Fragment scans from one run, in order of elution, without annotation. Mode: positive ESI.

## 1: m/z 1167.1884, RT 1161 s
168.0741[10000]
169.0080[4644]
112.1270[1504]
229.2130[1456]
230.1680[1042]
186.1090[695]
690.2241[647]
151.0590[634]
126.0411[610]
185.1200[607]
689.0701[573]
98.1010[557]
140.0241[410]
211.1360[380]
211.9490[364]
83.9690[335]
576.0450[312]

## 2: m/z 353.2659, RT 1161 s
353.2650[10000]
56.9851[1331]
297.1730[1183]
109.0141[1030]
95.0331[999]
69.0311[984]
84.9880[974]
97.1130[896]
335.0910[851]
241.1390[845]
99.0490[800]
82.9960[715]
123.1200[701]
81.0841[672]
125.1150[648]
71.0430[607]
54.9681[421]
259.1111[407]
251.0800[401]
106.9670[356]
135.0791[349]
121.0571[309]
137.1290[290]
307.1820[256]
311.0650[255]
163.1450[255]
142.9991[241]
293.2421[233]

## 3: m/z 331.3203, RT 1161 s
99.0860[10000]
89.0760[9167]
56.9901[9104]
71.0001[5903]
107.0530[5042]
313.2470[3400]
108.0461[3370]
85.0870[3318]
94.9871[2841]
109.1251[2526]
81.0991[2274]
163.0070[1987]
83.0211[1945]
69.0790[1914]
90.9920[1732]
133.1520[1722]
123.1510[1616]
97.0380[1576]
55.0140[1462]
175.0280[1439]
111.0630[1414]
274.9641[1359]
161.1030[1296]
120.9330[1293]
177.0630[1282]
149.0110[1276]
147.0681[1125]
229.0700[1095]

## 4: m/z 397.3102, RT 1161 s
95.0140[10000]
97.1140[9505]
119.1270[8756]
56.9491[8741]
341.2760[7336]
83.0001[6820]
109.0590[6461]
81.0590[6350]
379.3620[6087]
112.1070[5607]
69.0141[5066]
71.0500[4843]
111.0601[4585]
123.0530[4565]
67.0170[4510]
84.9411[4280]
172.9850[4232]
361.2260[3746]
137.0551[3365]
299.1831[3251]
158.1761[2910]
283.1390[2841]
133.0961[2511]
153.0921[2487]
337.1350[2470]
177.0661[2269]
285.2130[2255]
141.0431[2251]

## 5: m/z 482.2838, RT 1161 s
105.0591[10000]
422.3420[5587]
184.1050[5251]
168.0350[3346]
133.0771[2942]
378.3720[2643]
283.1190[2622]
377.2390[2604]
89.0240[2558]
464.4150[2129]
378.0320[1611]
86.1040[1520]
362.1750[1324]
341.0490[1237]
123.0010[924]
124.9580[820]
56.9520[734]
100.1240[704]
97.1140[674]
102.1390[643]
447.5171[626]
71.0720[586]
284.1900[586]
176.9781[535]
81.0010[520]
366.1960[507]
239.2450[488]
426.2710[455]

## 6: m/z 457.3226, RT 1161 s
401.2520[10000]
345.1211[2050]

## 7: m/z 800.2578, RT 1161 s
671.0961[10000]
670.1130[4199]
184.1450[3264]
642.3050[784]
598.9700[728]
557.8361[679]
783.5421[677]
613.2130[673]
641.1250[667]
742.4130[608]
200.9811[555]
109.0810[508]
556.9640[499]
584.8840[492]
558.1710[467]
80.9150[405]
599.3680[379]
165.1241[367]
368.1560[365]
584.2631[354]
401.2190[330]
208.1151[325]
569.9681[312]

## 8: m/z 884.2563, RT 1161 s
306.3620[10000]
328.8200[7177]
311.3591[4625]
826.2980[4045]
142.1721[3890]
228.2421[3094]
104.0670[3079]
240.1821[2980]
471.4091[2805]
105.0681[2770]
340.3061[2586]
135.0120[2580]
301.0980[2573]
597.6080[2235]
469.4670[2217]
327.9701[2134]
327.0310[2083]
624.7200[2057]
277.2171[2017]
791.5701[2011]
83.0630[1846]
403.6660[1792]
705.9560[1775]
131.1310[1766]
263.2281[1755]
449.0470[1731]
824.5811[1693]
377.9590[1674]

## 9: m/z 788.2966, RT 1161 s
310.3050[10000]
95.1021[1796]
109.1060[1433]
97.1291[1057]
249.2901[895]
267.2950[522]
292.2870[497]
137.0831[418]
69.0770[370]

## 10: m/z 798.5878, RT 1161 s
184.0940[10000]
148.9921[2581]
85.9871[965]
615.5320[706]
780.5330[686]
166.9620[569]
104.0100[349]
185.0490[347]
125.0530[302]

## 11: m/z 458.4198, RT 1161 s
402.3000[10000]
127.0981[9648]
203.1091[3274]
181.0500[3066]
308.2820[2888]
153.0840[2456]
199.0620[2272]
346.1130[1903]
109.0361[1716]
159.1320[1458]
401.2710[1383]
56.9850[1329]
185.1391[1123]
70.9640[1026]
315.3470[866]
73.9970[800]
345.1940[711]
123.0480[670]
381.3360[634]
88.0580[604]
97.0870[587]
247.1691[575]
441.3620[533]
440.2670[522]
83.1130[503]
139.0550[492]
385.4270[485]
85.0680[442]

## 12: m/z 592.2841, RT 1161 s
480.2451[10000]
536.3641[2715]
479.3200[2671]
424.2510[2502]
423.1790[1533]
104.1301[1188]
184.0730[958]
368.0930[529]
535.2841[365]
62.0050[324]

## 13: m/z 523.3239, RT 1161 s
184.0100[10000]
104.0861[6436]
463.3110[3127]
184.9411[3047]
505.3300[2273]
105.0880[1640]
300.9881[1333]
224.9910[1184]
223.0700[1119]
299.1090[923]
311.2371[773]
300.0691[667]
365.2240[614]
223.9650[544]
257.0551[506]
467.2370[448]
86.0451[370]
381.3980[351]
151.0710[348]
403.3540[342]
340.2370[338]
133.0410[333]
487.2000[324]
95.0730[316]

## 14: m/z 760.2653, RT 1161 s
490.1040[10000]
534.0621[6689]
744.3411[6099]
240.2330[2681]
266.1860[2612]
97.0751[2252]
83.0070[1964]
184.1380[1683]
69.0301[1160]
111.1110[756]
284.2491[701]
73.9440[674]
185.1030[645]
700.2441[592]
85.0301[557]
140.1221[498]
125.1070[473]
210.1690[385]
674.4700[376]
300.9540[359]
534.6411[352]
182.2081[338]
185.9021[322]
80.9900[313]
700.6661[302]

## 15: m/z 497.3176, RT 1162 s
442.2860[10000]
441.3020[1464]
386.2440[623]
184.0110[589]
104.1370[460]

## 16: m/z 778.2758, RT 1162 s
109.0510[10000]
533.9901[5200]
744.2640[4590]
490.3530[3569]
169.9411[3213]
184.0540[2954]
142.0000[2583]
387.7210[2225]
489.9160[1982]
719.3311[1978]
68.0770[1940]
171.0260[1923]
240.2710[1641]
152.1201[1628]
97.0650[1554]
491.1010[1549]
486.9050[1409]
86.0040[1389]
718.8470[1335]
185.1960[1299]
484.9460[1283]
158.0950[1190]
209.0431[1186]
660.0970[1166]
413.4000[1157]
513.8370[1107]
596.4271[1078]
535.3970[1049]

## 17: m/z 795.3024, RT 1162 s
109.0970[10000]
170.0820[5372]
184.0710[5025]
534.0270[4420]
489.8920[2916]
612.5101[2644]
283.2291[2440]
97.0650[2150]
185.1320[1899]
490.2100[1848]
123.0630[1413]
188.1641[1407]
333.2670[1253]
744.2420[1232]
155.0640[1167]
465.7650[1158]
551.8110[1104]
180.8811[1098]
210.1301[1059]
481.6771[998]
104.0270[986]
735.3550[955]
475.9150[905]
413.3460[870]
111.0170[809]
81.0960[787]
477.6590[762]
140.0740[744]

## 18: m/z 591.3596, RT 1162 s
480.3210[10000]
479.2340[3052]
536.3840[2673]
424.2350[2498]
184.0200[1135]
423.1230[1032]
368.0450[509]
535.1721[306]

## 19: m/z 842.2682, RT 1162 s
698.1091[10000]
184.0571[5532]
598.2010[3757]
628.0480[3684]
658.2240[3582]
585.1700[3027]
712.2371[1799]
697.6931[1532]
642.0570[1466]
698.5151[1248]
611.9110[1193]
124.9840[1187]
672.0600[1127]
227.0710[1021]
341.2350[966]
265.1490[943]
754.0430[883]
180.9820[872]
627.0950[831]
470.2800[829]
538.5990[828]
264.0260[789]
584.8080[784]
754.4270[767]
683.7340[718]
824.1210[710]
99.9240[686]
346.1350[685]

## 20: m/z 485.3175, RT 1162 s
429.3180[10000]
373.2461[1713]

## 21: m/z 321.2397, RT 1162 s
56.9670[10000]
98.9550[8188]
83.0720[6874]
68.9840[6808]
95.0581[6645]
265.1000[5948]
303.1700[5860]
81.0850[5304]
85.0011[4722]
71.0540[4647]
149.0480[4524]
97.0870[4158]
121.0330[3558]
135.1190[3468]
151.1321[2864]
137.1430[2683]
153.0621[2617]
107.0281[2458]
209.2260[2284]
111.0680[2186]
239.1551[2061]
125.0161[1950]
66.9650[1949]
181.1710[1925]
254.8350[1872]
54.9340[1826]
195.1900[1788]
279.0911[1764]

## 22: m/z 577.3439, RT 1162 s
465.2480[10000]
521.3311[5264]
409.0471[1754]
541.4501[332]
315.0820[310]

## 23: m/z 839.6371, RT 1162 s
340.3971[10000]
449.4380[4629]
184.0231[1227]
283.2260[951]
413.2930[917]
123.1580[894]
366.3391[514]
639.6360[394]
639.3231[366]
540.4980[345]

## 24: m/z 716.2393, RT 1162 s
520.0521[10000]
475.8550[7207]
476.2040[5757]
510.8170[2947]
468.8200[2856]
384.7340[2603]
578.7150[2067]
606.0890[2018]
426.9540[1915]
483.8170[1882]
97.1081[1633]
184.0530[1567]
356.8540[1470]
133.0930[1305]
542.8790[1282]
511.2260[1188]
399.8240[1182]
89.0500[1101]
68.9641[974]
252.2330[889]
514.9221[868]
177.0600[862]
440.9261[856]
591.8801[817]
514.5640[781]
579.0651[737]
590.3401[736]
398.6641[721]

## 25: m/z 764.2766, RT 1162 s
745.2480[10000]
490.0620[9990]
490.9630[7368]
534.0240[6128]
97.0510[2976]
267.2451[2891]
184.1260[2393]
266.2180[2231]
83.0030[2220]
68.9400[2113]
535.1920[1801]
153.9911[1766]
241.1910[1641]
356.0190[1434]
689.2210[1287]
526.9890[1282]
240.2160[1250]
168.0421[1249]
71.1021[1224]
73.8780[1154]
182.2360[1125]
283.0970[1092]
576.8750[1003]
166.8641[966]
702.4620[930]
286.0350[922]
703.1581[900]
701.2081[887]

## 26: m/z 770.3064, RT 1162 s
184.0571[10000]
310.2900[2644]
109.1001[1952]
81.0761[1750]
68.9681[1597]
490.0970[1318]
83.0230[1219]
111.1250[1099]
263.2350[1066]
470.0330[956]
267.1960[715]
292.2500[693]
262.1640[626]
69.9270[617]
249.0610[573]
123.0710[572]
268.3071[559]
587.8110[496]
604.1541[493]
698.3210[414]
185.1790[406]
752.3500[388]
534.1240[375]
574.1360[368]
312.2320[345]
150.9580[336]
70.8830[327]
414.1370[325]

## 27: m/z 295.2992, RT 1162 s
224.9850[10000]
73.0041[2332]
90.9921[2185]
56.9021[1644]
227.0500[1588]
95.0900[456]
221.1290[448]
277.1390[425]
83.0890[405]
69.0250[370]
109.0510[341]
239.1110[341]
123.0511[332]
133.1520[326]
137.0561[320]
85.0561[314]

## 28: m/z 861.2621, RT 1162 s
267.1851[10000]
266.2101[6455]
102.0420[4661]
184.0520[3811]
845.5730[2935]
74.0330[2817]
134.0030[2805]
428.1410[2489]
646.1830[2377]
84.1120[2241]
590.2420[2008]
534.0341[2000]
104.1400[1998]
109.0320[1851]
761.3820[1666]
310.0091[1627]
168.0120[1572]
87.9451[1417]
835.1890[1400]
112.0010[1387]
139.9120[1382]
589.9351[1310]
683.5421[1294]
428.4630[1289]
250.9260[1282]
455.4000[1259]
100.0931[1229]
643.0900[1168]

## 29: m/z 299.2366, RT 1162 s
57.0011[10000]
281.2101[9128]
95.0230[5660]
68.9841[4323]
83.0460[4115]
81.1140[3751]
70.9641[3686]
243.1441[2955]
109.0470[2938]
159.0140[2773]
85.0901[2749]
54.9330[2682]
253.2280[2651]
123.0880[2599]
66.9851[2547]
283.0940[2541]
201.2460[2103]
111.1420[1947]
215.1391[1887]
149.1041[1875]
229.2871[1871]
120.9960[1783]
135.0891[1773]
144.9731[1605]
175.1940[1532]
119.0871[1497]
197.1250[1483]
189.0390[1474]

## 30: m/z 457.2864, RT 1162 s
401.2600[10000]
345.1461[2044]
439.4091[631]
119.1020[534]
102.1080[353]
96.9980[341]

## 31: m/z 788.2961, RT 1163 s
311.2950[10000]
310.3240[5747]
95.1141[2291]
109.1261[1699]
97.1211[1340]
81.0981[1268]
250.3011[894]
123.1671[848]
96.1230[681]
110.1401[635]
249.2750[601]
69.0350[545]
293.3130[502]
98.1320[428]
124.1200[414]
137.1600[403]
151.0851[307]

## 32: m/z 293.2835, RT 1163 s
123.0640[10000]
56.9191[7980]
85.0820[7832]
113.1340[5352]
101.1011[4274]
149.0600[3632]
69.0680[2730]
109.1440[2585]
97.1080[2302]
275.2630[2008]
83.0490[1902]
70.9731[1730]
179.1520[1606]
93.0460[1449]
177.1540[1443]
135.1440[1294]
66.9790[1252]
54.9980[1251]
43.0230[1159]
197.0150[1143]
107.0540[1005]
191.1451[922]
153.0351[857]
165.0370[833]
209.2281[826]
181.2320[812]
151.1130[697]
237.1590[629]

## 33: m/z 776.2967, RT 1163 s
520.0150[10000]
184.0921[9658]
476.0670[9155]
510.8541[2834]
426.7790[2350]
468.9150[2330]
237.2320[2063]
542.8730[1937]
294.3240[1857]
83.0820[1594]
514.9380[1477]
578.8020[1252]
716.0360[1247]
384.6731[1168]
552.9770[1144]
758.5070[972]
97.1280[936]
606.1381[844]
68.9840[829]
185.0241[809]
758.1180[807]
591.9710[779]
510.0021[703]
385.0860[682]
111.0900[670]
442.0870[651]
86.0691[629]
610.9910[612]

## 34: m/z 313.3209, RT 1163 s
91.0731[10000]
149.0260[5004]
57.0131[1586]
270.3351[870]
60.9821[573]

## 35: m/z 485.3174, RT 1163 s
430.2830[10000]
429.2110[1588]
374.2430[1511]
373.2500[537]

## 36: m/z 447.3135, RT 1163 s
148.9561[10000]
361.0570[4634]
71.0480[4475]
56.9720[4280]
72.9371[3743]
85.0871[3059]
104.9950[2979]
177.0220[2162]
391.3460[1870]
167.0681[1719]
99.0740[1475]
429.3010[1152]
91.1261[1113]
358.9401[909]
343.0010[791]
360.0260[646]
341.3900[624]
95.0740[577]
335.2130[503]
225.0491[490]
227.0071[468]
151.0581[443]
340.9640[430]
83.0010[428]
123.1190[421]
81.0740[370]
223.0360[360]
93.0220[356]

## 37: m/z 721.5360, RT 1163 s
340.3370[10000]
283.2721[1191]
184.1060[1121]
123.0671[1085]
182.1200[765]
340.9881[528]
137.9651[310]

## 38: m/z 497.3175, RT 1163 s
443.2300[10000]
442.3640[2257]
387.2070[864]
185.9561[765]
481.4441[734]
104.0011[676]
184.0450[589]
216.1731[560]
105.0210[387]
95.0510[360]
463.3020[341]
165.0341[336]
185.0700[334]

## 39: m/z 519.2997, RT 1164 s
382.2740[10000]
159.0050[9927]
160.0341[3776]
460.2701[2388]
381.3760[1971]
299.1400[1653]
104.0690[1521]
501.4831[1175]
149.0470[1083]
266.2200[896]
463.2971[668]
239.0390[665]
166.9930[628]
111.0141[582]
184.2020[453]
459.3120[447]
135.0750[442]
83.0571[434]
413.3830[419]
128.9770[410]
121.0830[404]
81.0311[395]
108.9581[388]
222.9831[380]
295.2070[372]
501.1020[366]
442.3820[358]
123.1421[353]

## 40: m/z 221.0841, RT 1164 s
149.0231[10000]
73.0430[1860]
91.0920[1702]
93.0870[971]
209.0260[869]
75.0321[665]
57.0320[635]
69.0281[546]
163.0720[533]
121.0800[514]
177.1010[508]
81.0720[398]
95.0551[388]
108.9850[371]
139.0670[370]
123.1261[363]
97.0510[349]
107.0390[317]
181.1340[316]
83.0551[313]

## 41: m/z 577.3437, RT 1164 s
466.2880[10000]
522.2891[8735]
184.1100[5459]
216.1280[5151]
202.1020[5142]
506.8690[5112]
334.6620[3904]
183.1320[3647]
284.9460[3555]
102.0260[3120]
560.5130[2426]
410.1940[2274]
412.4250[2059]
84.0910[2054]
376.1501[1987]
335.2990[1951]
297.8810[1947]
465.3030[1943]
426.2131[1841]
392.3200[1724]
391.7430[1663]
375.6610[1658]
166.0800[1606]
473.3310[1591]
285.2971[1520]
544.8051[1479]
203.1340[1432]
80.9240[1395]

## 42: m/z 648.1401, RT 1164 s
507.4230[10000]
183.9630[5273]
170.1340[1559]
67.0210[1401]
188.0750[912]
630.3430[690]
489.0231[629]
439.9710[606]
287.2330[485]
335.3771[481]
406.4911[477]
232.9701[475]
127.0751[445]
590.2940[442]
111.0321[427]
146.8570[396]
394.2111[379]
383.9870[373]
638.7890[360]
403.4671[354]
409.2700[335]
568.2191[325]
325.9581[323]
293.0251[302]

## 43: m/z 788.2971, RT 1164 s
490.0930[10000]
534.0420[5781]
294.3070[4568]
772.3660[4431]
312.2940[4170]
184.1490[3872]
311.3380[3513]
268.3250[3499]
97.1070[2722]
83.0760[2249]
69.0760[1576]
310.2401[1272]
111.0891[1208]
71.0390[810]
109.1180[739]
81.0321[706]
674.2660[660]
728.4510[604]
98.0591[563]
110.1060[508]
74.0161[485]
688.2230[479]
112.1271[469]
660.1000[468]
126.1541[464]
84.0991[416]
646.1611[413]
123.1091[412]

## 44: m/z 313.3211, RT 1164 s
91.0540[10000]
92.0370[5786]
54.9310[4883]
225.1310[4792]
148.9450[4392]
56.9860[3191]
149.9830[3154]
271.3140[2617]
81.0611[2477]
71.0580[1637]
60.9450[1381]
85.0831[1163]
58.0350[654]
99.0420[591]
72.0070[485]
97.0751[466]
225.9460[309]

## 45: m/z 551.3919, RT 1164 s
239.0730[10000]
492.3940[9535]
240.0360[6939]
221.1071[6672]
104.0891[6612]
222.0930[5671]
225.0471[5283]
370.0941[4069]
299.0920[3820]
226.1000[3753]
300.1320[2422]
295.0851[2360]
296.1650[2355]
149.0090[2335]
167.0800[2036]
369.0860[2025]
299.7300[1612]
167.9280[1591]
227.0320[1253]
356.0200[1245]
533.2880[1189]
72.9360[1044]
184.0740[961]
491.3760[959]
354.8210[766]
211.0491[760]
149.9350[742]
419.2831[725]

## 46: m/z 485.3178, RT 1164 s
431.2850[10000]
430.3280[2786]
375.2330[1428]
374.2470[681]
346.3090[643]
157.0870[424]

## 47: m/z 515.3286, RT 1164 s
459.2940[10000]
403.1740[4966]
347.0990[848]
413.2640[669]
401.2671[312]

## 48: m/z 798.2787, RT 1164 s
184.0870[10000]
429.2151[5020]
486.3710[4905]
430.3780[2788]
148.8811[2195]
429.9810[2138]
485.2320[1960]
167.0970[1208]
780.4340[799]
71.0450[672]
413.2451[640]
471.2201[411]
413.7430[405]
766.6420[354]
217.1870[354]
616.0690[353]
277.0600[345]
739.9011[315]
448.0051[313]
397.1980[304]

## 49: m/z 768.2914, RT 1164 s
310.2801[10000]
268.2900[2351]
184.0181[2129]
486.1210[1459]
123.0750[1425]
109.0770[1396]
724.3521[1118]
267.2210[1052]
97.0601[961]
83.0661[924]
81.0230[634]
111.0430[458]
294.2180[458]
266.2981[397]
165.1611[311]

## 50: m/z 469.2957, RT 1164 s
397.2940[10000]
369.3200[4079]
144.9521[2263]
451.3051[1823]
184.1171[1494]
202.0610[1242]
413.1911[1240]
111.0860[994]
95.1141[771]
255.0971[761]
329.2290[717]
56.9830[703]
347.3251[702]
123.0260[638]
97.1161[633]
284.7140[607]
132.9930[589]
415.3781[584]
89.0890[578]
157.1171[565]
102.1381[556]
83.0901[522]
81.0381[513]
185.0711[506]
227.0900[497]
357.1560[483]
398.1201[480]
143.0211[437]

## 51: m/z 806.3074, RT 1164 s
184.0450[10000]
311.3271[6084]
310.2440[3872]
574.0190[3389]
490.0220[2520]
770.2610[2003]
95.0680[1906]
83.0310[1625]
109.0790[1598]
97.1010[1442]
81.0720[1370]
292.2730[1305]
623.5430[1006]
534.0900[755]
111.1250[749]
574.5280[674]
788.3110[658]
114.0970[635]
529.9450[623]
70.0440[612]
294.2551[587]
266.1660[563]
86.0120[549]
282.2480[512]
125.0660[503]
70.8881[378]
249.2981[367]
717.4630[310]

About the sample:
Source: Homo sapiens
Mass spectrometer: Orbitrap Eclipse
Sample: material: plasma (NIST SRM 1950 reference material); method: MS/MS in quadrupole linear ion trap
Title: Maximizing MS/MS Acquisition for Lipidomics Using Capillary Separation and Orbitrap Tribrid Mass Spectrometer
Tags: lipidomics, nanoLC, tribrid instrument
